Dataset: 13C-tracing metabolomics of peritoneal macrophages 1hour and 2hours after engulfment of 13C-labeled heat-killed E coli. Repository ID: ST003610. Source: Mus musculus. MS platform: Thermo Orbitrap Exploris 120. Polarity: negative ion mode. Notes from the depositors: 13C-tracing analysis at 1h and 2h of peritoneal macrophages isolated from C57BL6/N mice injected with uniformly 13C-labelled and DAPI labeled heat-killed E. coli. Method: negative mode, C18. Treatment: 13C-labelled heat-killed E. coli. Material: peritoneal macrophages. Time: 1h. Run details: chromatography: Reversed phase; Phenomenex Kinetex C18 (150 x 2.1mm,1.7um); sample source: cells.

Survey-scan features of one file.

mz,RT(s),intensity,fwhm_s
740.539,216,1.1e5,8
871.690,216,8.1e4,2
751.585,216,6.5e5,28
369.268,216,3.5e5,7
573.323,216,1.3e5,8
716.425,216,1.0e5,2
889.536,216,9.3e4,2
570.466,217,3.3e5,5
343.177,217,2.4e5,16
681.543,217,1.7e5,1
465.308,217,8.6e4,4
680.576,217,7.4e4,3
735.538,217,1.7e5,11
705.581,217,1.3e5,5
770.570,217,1.1e5,8
816.576,217,8.1e4,2
533.393,217,7.7e4,5
649.519,217,2.2e5,10
423.145,217,1.1e5,17
395.239,217,8.7e4,6
345.168,218,3.3e5,37
91.317,218,1.8e5,1
110.899,218,1.2e5,19
97.328,218,8.8e4,6
819.496,218,7.5e4,2
156.945,218,2.5e5,11
788.524,218,1.3e5,5
411.234,218,1.0e5,6
631.365,218,9.0e4,5
114.020,218,8.2e4,7
397.235,218,7.5e4,2
365.250,218,4.2e5,7
403.138,218,3.6e5,31
278.055,218,1.9e5,22
849.644,218,1.5e5,7
351.231,218,1.3e5,10
134.891,218,1.2e5,2
147.019,218,9.8e4,2
344.170,218,2.5e5,5
389.292,218,2.4e5,5
681.544,218,2.1e5,2
888.532,218,1.5e5,15
365.285,218,1.3e5,8
160.937,218,1.1e5,21
713.494,218,1.1e5,2
407.061,218,9.0e4,2
281.129,218,8.2e4,1
369.269,219,3.1e5,2
197.077,219,1.1e5,9
886.554,219,9.3e4,2
159.939,219,5.5e5,18
845.632,219,2.0e5,8
159.942,219,1.4e5,22
459.255,219,1.1e5,5
691.566,219,8.8e4,7
279.047,219,3.7e5,53
367.246,219,2.5e5,8
367.273,219,2.4e5,5
91.317,219,1.6e5,2
341.161,219,8.4e4,3
365.279,219,3.3e5,3
99.926,219,2.6e5,11
121.016,219,1.2e5,1
291.067,219,1.1e5,3
505.206,219,1.1e5,10
509.342,220,2.3e5,5
491.191,220,2.1e5,17
217.854,220,1.3e5,7
80.975,220,8.4e4,3
365.252,220,3.7e5,8
734.534,220,3.0e5,12
289.070,220,1.7e5,26
108.902,220,1.7e5,4
611.329,220,1.0e5,8
846.559,220,9.9e4,4
277.058,220,9.2e4,4
534.354,220,2.0e5,4
91.317,220,1.7e5,3
791.543,220,1.3e5,18
135.902,220,1.2e5,8
335.296,220,1.1e5,3
399.252,220,1.1e5,4
657.458,220,1.1e5,8
174.042,220,1.0e5,3
339.231,220,9.9e4,2
137.941,220,9.3e4,7
822.580,220,8.2e4,2
216.854,221,4.3e5,11
681.553,221,2.8e5,6
379.244,221,1.7e5,14
551.363,221,1.1e5,3
759.508,221,1.1e5,10
595.371,221,9.4e4,5
83.025,221,2.5e5,2
469.283,221,1.2e5,7
329.288,221,5.2e5,4
790.539,221,2.9e5,2
681.553,221,2.6e5,2
739.535,221,2.5e5,10
773.634,221,2.4e5,4
876.507,221,1.8e5,7
792.554,221,1.5e5,7
777.564,221,1.4e5,4
728.560,221,1.3e5,4
677.449,221,1.2e5,7
461.349,221,1.1e5,8
100.934,221,9.6e4,2
533.352,222,5.2e5,10
778.576,222,4.8e5,5
716.524,222,4.8e5,9
822.559,222,4.4e5,6
847.647,222,4.2e5,5
698.513,222,4.1e5,19
535.403,222,3.4e5,5
365.253,222,3.1e5,1
369.269,222,3.1e5,2
780.568,222,2.8e5,18
844.564,222,2.5e5,7
802.552,222,2.4e5,5
611.384,222,1.9e5,8
775.548,222,1.8e5,3
468.289,222,1.7e5,6
371.138,222,1.4e5,6
766.517,222,1.2e5,12
127.341,222,1.1e5,2
248.582,222,1.1e5,4
411.288,222,9.6e4,2
215.093,222,9.1e4,5
241.074,222,3.9e5,5
724.486,222,3.8e5,2
797.549,222,3.2e5,25
128.010,222,3.1e5,6
828.569,222,2.5e5,4
886.553,222,1.6e5,4
850.491,222,1.6e5,2
772.530,222,1.6e5,6
805.577,222,1.4e5,4
453.271,222,1.4e5,5
846.579,222,1.2e5,2
293.176,222,1.2e5,10
426.188,222,1.0e5,3
671.466,222,1.0e5,2
137.024,222,8.5e4,5
641.573,222,7.9e4,5
742.540,222,4.2e5,4
794.571,222,3.8e5,6
762.508,222,2.8e5,4
361.278,222,2.5e5,5
705.479,222,1.7e5,3
161.100,222,1.5e5,4
737.996,222,1.4e5,2
123.984,222,1.2e5,2
774.636,222,1.2e5,9
169.016,222,1.1e5,3
330.292,222,1.1e5,3
863.564,222,1.1e5,3
71.014,222,1.1e5,4
467.287,222,7.6e5,8
700.529,222,4.6e5,4
365.164,222,3.9e5,6
101.024,222,3.8e5,6
711.479,222,3.1e5,2
687.479,222,3.1e5,2
389.293,222,2.9e5,5
723.481,222,2.7e5,2
699.980,222,2.5e5,1
698.471,222,2.4e5,3
87.009,222,2.3e5,8
200.986,222,2.3e5,3
717.527,222,2.2e5,4
765.527,222,2.1e5,3
752.553,222,2.0e5,9
754.552,222,2.0e5,4
685.965,222,1.6e5,2
816.531,222,1.6e5,5
690.508,222,1.6e5,4
864.575,222,1.4e5,2
710.471,222,1.4e5,1
237.098,222,1.4e5,9
392.317,222,1.4e5,3
803.556,222,1.2e5,6
842.592,222,1.1e5,4
134.891,222,1.1e5,2
231.087,222,1.1e5,4
215.033,222,9.8e4,4
735.479,222,9.8e4,2
854.628,222,9.7e4,2
836.545,223,7.2e5,2
744.556,223,5.6e5,6
834.530,223,5.5e5,2
702.597,223,5.1e5,6
130.957,223,4.7e5,7
128.035,223,4.6e5,3
738.540,223,4.4e5,4
425.186,223,4.1e5,8
885.550,223,3.9e5,2
232.925,223,3.8e5,1
726.545,223,3.1e5,5
734.498,223,2.8e5,2
94.981,223,2.7e5,3
